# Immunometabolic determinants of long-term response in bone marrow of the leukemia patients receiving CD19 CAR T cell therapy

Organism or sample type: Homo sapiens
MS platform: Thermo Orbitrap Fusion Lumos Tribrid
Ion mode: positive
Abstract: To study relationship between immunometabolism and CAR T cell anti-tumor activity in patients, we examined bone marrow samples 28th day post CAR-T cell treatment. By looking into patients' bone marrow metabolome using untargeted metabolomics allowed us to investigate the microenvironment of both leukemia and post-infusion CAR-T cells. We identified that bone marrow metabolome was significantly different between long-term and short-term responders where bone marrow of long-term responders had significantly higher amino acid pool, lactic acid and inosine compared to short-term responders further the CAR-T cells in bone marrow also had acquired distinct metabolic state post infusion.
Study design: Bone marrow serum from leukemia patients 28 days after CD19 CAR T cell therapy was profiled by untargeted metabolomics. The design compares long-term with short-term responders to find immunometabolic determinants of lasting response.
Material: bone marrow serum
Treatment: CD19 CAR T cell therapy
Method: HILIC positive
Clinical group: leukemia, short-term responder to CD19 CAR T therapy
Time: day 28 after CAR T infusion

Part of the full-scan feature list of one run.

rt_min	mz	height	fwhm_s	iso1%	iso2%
5.97	156.1131	3.6e5	3	-	-
5.97	328.1426	2.1e6	2	12	-
5.97	296.0701	8.7e5	2	12	-
5.97	489.1284	4.1e5	2	-	-
5.97	472.1019	3.1e5	2	22	-
5.99	177.0436	1.1e6	9	-	-
5.99	338.0503	7.3e5	10	-	-
5.99	709.0724	4.6e5	10	8	-
5.99	125.1073	3.0e5	3	-	-
5.99	80.1310	2.6e5	2	-	-
6.00	179.0406	1.1e6	8	-	-
6.00	713.0664	1.1e6	9	8	84
6.00	711.0694	9.2e5	10	8	-
6.00	304.2120	6.7e5	3	15	-
6.00	285.0471	6.1e5	9	-	-
6.00	340.0472	5.9e5	9	-	-
6.00	717.0603	5.3e5	9	6	38
6.00	283.0500	4.2e5	8	-	-
6.00	336.0533	3.3e5	10	-	-
6.00	181.0376	3.3e5	8	-	-
6.00	342.0442	2.2e5	10	-	-
6.00	102.1277	2.1e5	22	-	-
6.00	446.0537	2.1e5	10	30	-
6.01	287.0442	4.3e5	8	-	-
6.02	432.2015	6.8e5	4	30	5
6.02	310.1287	1.9e5	4	-	-
6.05	246.1701	1.9e6	6	12	-
6.05	208.1161	1.0e6	3	10	-
6.05	207.1128	8.2e5	3	-	-
6.05	412.0810	5.7e5	3	14	-
6.05	124.0869	5.6e5	2	-	-
6.05	257.0768	5.2e5	3	11	-
6.05	108.0444	2.8e5	3	-	-
6.05	156.0111	1.8e5	3	-	-
6.06	80.1309	3.3e5	4	-	-
6.07	124.0757	6.4e5	4	-	-
6.08	208.0427	1.2e6	2	11	-
6.08	296.0701	8.6e5	3	14	-
6.08	83.0603	6.6e5	10	-	-
6.08	271.0747	6.4e5	2	-	-
6.08	269.0590	5.5e5	3	12	-
6.08	266.1386	5.5e5	3	-	-
6.08	106.0862	4.9e5	9	-	-
6.08	140.0164	4.0e5	2	-	-
6.08	84.0443	3.9e5	2	-	-
6.08	81.0447	3.8e5	5	-	-
6.08	166.0321	3.6e5	2	-	-
6.08	295.0749	2.8e5	2	-	-
6.09	130.0499	1.7e6	3	4	-
6.09	464.1912	1.3e6	3	25	-
6.09	371.1382	1.0e6	2	-	-
6.09	124.0869	9.1e5	14	-	-
6.09	144.9822	8.2e5	12	4	41
6.09	287.1003	7.2e5	2	-	-
6.09	335.0673	6.9e5	2	-	-
6.09	323.1714	5.0e5	2	-	-
6.09	111.0553	4.3e5	26	-	-
6.09	170.1288	3.9e5	12	13	-
6.09	489.1284	3.7e5	3	-	-
6.09	472.1017	3.1e5	2	-	-
6.09	247.1078	2.6e5	3	-	-
6.09	248.0918	2.6e5	3	-	-
6.09	136.0757	2.0e5	3	-	-
6.09	129.0658	1.9e5	3	-	-
6.10	122.0964	3.3e5	50	-	-
6.10	175.0714	2.7e5	6	-	-
6.10	117.0481	2.4e5	2	-	-
6.12	361.2738	6.5e5	3	20	-
6.12	126.1364	6.3e5	10	-	-
6.12	603.2930	6.0e5	3	32	16
6.12	621.3029	3.5e5	3	30	23
6.12	132.1018	2.2e5	5	-	-
6.13	328.1425	1.9e6	2	-	-
6.13	333.0979	4.6e5	2	-	-
6.13	117.1134	2.5e5	2	-	-
6.13	355.0798	2.4e5	2	-	-
6.13	339.2892	2.0e5	3	-	-
6.13	581.3081	2.0e5	2	-	-
6.14	106.0862	5.3e5	3	-	-
6.14	81.0447	3.9e5	9	-	-
6.14	246.1086	2.7e5	5	-	-
6.14	202.2165	2.1e5	32	-	-
6.15	196.0605	1.3e6	3	-	-
6.15	532.2513	6.8e5	44	37	-
6.15	121.0284	6.7e5	3	-	-
6.15	80.1310	4.6e5	10	-	-
6.15	199.1012	4.2e5	8	-	-
6.15	218.0425	1.9e5	2	-	-
6.15	267.1433	1.9e5	7	-	-
6.16	246.1239	5.8e5	3	13	-
6.16	337.2738	2.8e5	3	-	-
6.16	579.2926	2.1e5	4	-	-
6.17	173.1285	1.6e6	4	9	-
6.17	257.0763	6.8e5	3	-	-
6.17	125.1073	6.5e5	9	-	-
6.17	130.0499	5.8e5	3	-	-
6.17	152.0706	4.8e5	4	-	-
6.17	304.2121	3.8e5	3	-	-
6.17	108.0444	3.1e5	3	-	-
6.17	144.1019	2.9e5	5	-	-
